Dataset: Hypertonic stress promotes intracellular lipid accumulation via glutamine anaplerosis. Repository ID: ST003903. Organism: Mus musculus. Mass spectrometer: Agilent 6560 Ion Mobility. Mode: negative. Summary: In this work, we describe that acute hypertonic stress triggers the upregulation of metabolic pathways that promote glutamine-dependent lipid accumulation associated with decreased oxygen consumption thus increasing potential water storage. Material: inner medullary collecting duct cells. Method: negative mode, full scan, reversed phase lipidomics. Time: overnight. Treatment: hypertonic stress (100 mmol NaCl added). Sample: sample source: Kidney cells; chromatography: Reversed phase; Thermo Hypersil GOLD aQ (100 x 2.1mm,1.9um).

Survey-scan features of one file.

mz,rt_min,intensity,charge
228.9910,15.83,9.2e3,-
1039.0675,15.83,8.9e3,-
232.9850,15.83,8.6e3,-
1043.0677,15.83,8.4e3,-
896.6746,15.84,2.1e4,1
1012.7713,15.84,1.3e4,1
1019.0649,15.84,8.6e3,-
1053.0688,15.84,8.3e3,-
1103.0649,15.84,8.0e3,-
1191.7803,15.86,2.1e4,1
1035.7635,15.86,1.6e4,1
1194.9231,15.86,1.3e4,-
294.9982,15.86,1.3e4,-
303.0043,15.86,1.2e4,-
263.0033,15.86,1.2e4,-
315.0072,15.86,1.1e4,-
265.0087,15.86,9.4e3,-
817.7970,15.88,1.7e4,1
695.0348,15.88,1.2e4,-
283.0042,15.88,1.2e4,-
1166.7688,15.88,1.1e4,-
621.5848,15.88,8.3e3,-
814.6336,15.89,2.0e4,1
938.6840,15.89,1.5e4,1
449.0159,15.89,1.4e4,-
429.0147,15.89,1.3e4,-
815.7850,15.89,1.1e4,-
861.0545,15.89,1.1e4,-
266.9878,15.89,1.0e4,-
279.0019,15.89,9.9e3,-
252.9950,15.89,8.7e3,-
1075.0648,15.89,8.3e3,-
694.9588,15.89,8.3e3,-
852.6152,15.91,1.4e4,-
218.9882,15.91,1.1e4,-
1069.0700,15.91,8.5e3,-
210.9998,15.91,8.4e3,-
1089.0628,15.91,8.1e3,-
1071.0707,15.91,8.0e3,-
1077.0706,15.91,7.8e3,-
581.0214,15.92,1.4e4,-
645.0303,15.92,1.3e4,-
304.9975,15.92,1.3e4,-
975.0613,15.92,9.9e3,-
1003.0651,15.92,9.3e3,-
1047.0628,15.92,8.5e3,-
1065.0674,15.92,8.5e3,-
1087.0672,15.92,8.5e3,-
1041.0692,15.92,8.4e3,-
1027.0676,15.92,8.3e3,-
1093.0653,15.92,8.2e3,-
401.0104,15.94,1.8e4,-
988.7691,15.94,1.5e4,-
443.0161,15.94,1.4e4,-
274.9989,15.94,1.3e4,-
847.0528,15.94,1.2e4,-
369.0345,15.94,1.1e4,-
1025.0670,15.94,9.6e3,-
155.0712,15.94,8.9e3,-
1035.0667,15.94,8.6e3,-
961.8712,15.94,8.4e3,-
1063.0662,15.94,8.0e3,-
241.0076,15.96,1.3e4,-
305.0063,15.96,1.2e4,-
219.0038,15.96,1.1e4,-
233.0034,15.96,8.5e3,-
185.0278,15.96,8.3e3,-
273.0101,15.97,1.4e4,-
162.9829,15.97,1.1e4,-
905.8406,15.97,9.7e3,-
144.9919,15.99,1.8e4,-
329.0050,15.99,1.2e4,-
873.0542,15.99,1.2e4,-
903.8249,15.99,1.1e4,-
1055.0712,15.99,8.3e3,-
173.0452,15.99,8.0e3,-
1051.0676,15.99,7.9e3,-
330.9989,16.01,1.4e4,-
292.9988,16.01,1.0e4,-
854.6271,16.01,9.3e3,-
940.6878,16.02,2.2e4,1
875.6836,16.02,1.3e4,-
760.6220,16.04,1.5e4,-
829.7991,16.06,2.1e4,1
833.6611,16.06,1.0e4,-
549.5255,16.06,8.0e3,-
577.5925,16.07,1.5e4,-
633.6182,16.07,1.1e4,-
873.8249,16.07,1.1e4,-
806.7661,16.07,8.2e3,-
239.0595,16.09,1.4e4,-
1030.7843,16.09,1.3e4,1
1687.3642,16.09,1.2e4,1
854.6601,16.09,8.5e3,-
1661.3494,16.11,2.5e4,1
876.6808,16.11,2.0e4,1
995.6648,16.11,1.2e4,-
757.7434,16.11,1.0e4,-
799.6689,16.12,1.8e4,1
745.7410,16.12,1.2e4,-
956.6560,16.14,9.8e3,-
697.6538,16.16,1.8e4,-
663.6303,16.16,8.6e3,-
863.6531,16.17,1.2e4,-
896.6394,16.17,1.1e4,-
848.8099,16.19,1.1e4,-
891.8317,16.19,9.5e3,-
255.0046,16.19,8.9e3,-
176.9982,16.21,1.2e4,-
411.0103,16.21,1.1e4,-
866.6633,16.21,1.1e4,-
635.6287,16.21,9.4e3,-
931.8690,16.22,9.4e3,-
708.6516,16.24,2.1e4,1
591.6065,16.24,1.4e4,-
1063.7944,16.26,7.9e3,-
1006.7814,16.27,1.0e4,-
279.0008,16.27,8.5e3,-
260.9972,16.27,8.1e3,-
773.7725,16.29,1.4e4,-
243.1599,16.29,9.7e3,-
680.6554,16.31,1.9e4,-
887.8402,16.31,1.6e4,1
296.9976,16.31,1.2e4,-
1014.7868,16.32,1.5e4,1
304.9966,16.32,1.3e4,-
282.9994,16.32,1.2e4,-
259.1183,16.32,8.2e3,-
665.0368,16.34,1.4e4,-
945.8798,16.34,9.1e3,-
803.7816,16.36,1.6e4,-
962.7571,16.36,1.3e4,-
264.9911,16.36,1.2e4,-
265.0091,16.36,8.7e3,-
861.8249,16.37,1.4e4,-
1087.0700,16.37,8.9e3,-
218.9982,16.39,9.7e3,-
155.0713,16.39,9.6e3,-
1016.8013,16.39,8.8e3,-
1083.0737,16.39,8.1e3,-
242.9912,16.41,1.5e4,-
305.0054,16.41,1.4e4,-
294.9998,16.41,1.2e4,-
347.0074,16.41,1.1e4,-
271.0016,16.41,9.5e3,-
411.0142,16.42,1.4e4,-
273.0094,16.44,1.4e4,-
210.9998,16.44,1.0e4,-
232.9848,16.44,8.9e3,-
1044.9347,16.46,1.5e4,-
241.0072,16.46,1.3e4,-
229.0078,16.47,9.3e3,-
1203.0787,16.47,8.6e3,-
990.7870,16.49,1.6e4,1
267.0052,16.49,1.2e4,-
271.1910,16.49,9.5e3,-
329.1602,16.49,8.4e3,-
722.6665,16.51,1.9e4,1
245.0022,16.51,1.4e4,-
220.9851,16.51,9.8e3,-
215.0922,16.51,9.2e3,-
875.8422,16.52,2.1e4,1
1244.9197,16.52,1.7e4,-
1006.7840,16.52,1.4e4,-
111.0452,16.52,8.8e3,-
1135.0715,16.52,8.1e3,-
1032.7984,16.54,1.1e4,-
964.7732,16.56,2.5e4,1
244.9858,16.56,1.7e4,-
871.8468,16.56,1.2e4,-
315.0055,16.57,1.3e4,-
1179.0729,16.57,7.7e3,-
1039.7938,16.59,2.4e4,1
243.0043,16.59,1.0e4,-
1153.0754,16.59,8.3e3,-
244.9922,16.61,1.8e4,-
255.0060,16.61,1.2e4,-
1065.8096,16.61,1.0e4,-
873.8542,16.61,1.0e4,-
1394.9137,16.61,9.0e3,-
1205.0799,16.61,7.8e3,-
317.0036,16.62,1.6e4,-
461.0188,16.62,1.5e4,-
775.0450,16.62,1.4e4,-
367.0092,16.62,1.4e4,-
375.0053,16.62,1.4e4,-
966.7856,16.62,1.2e4,-
1004.7698,16.62,1.0e4,-
261.0009,16.62,9.8e3,-
1013.7777,16.62,9.3e3,-
1121.0686,16.62,8.0e3,-
551.0263,16.64,1.7e4,-
254.9877,16.64,1.4e4,-
297.0018,16.64,1.4e4,-
264.9910,16.64,1.3e4,-
229.0076,16.64,9.7e3,-
787.7883,16.65,1.1e4,-
401.0387,16.65,9.8e3,-
940.7696,16.67,2.4e4,1
162.9827,16.67,1.1e4,-
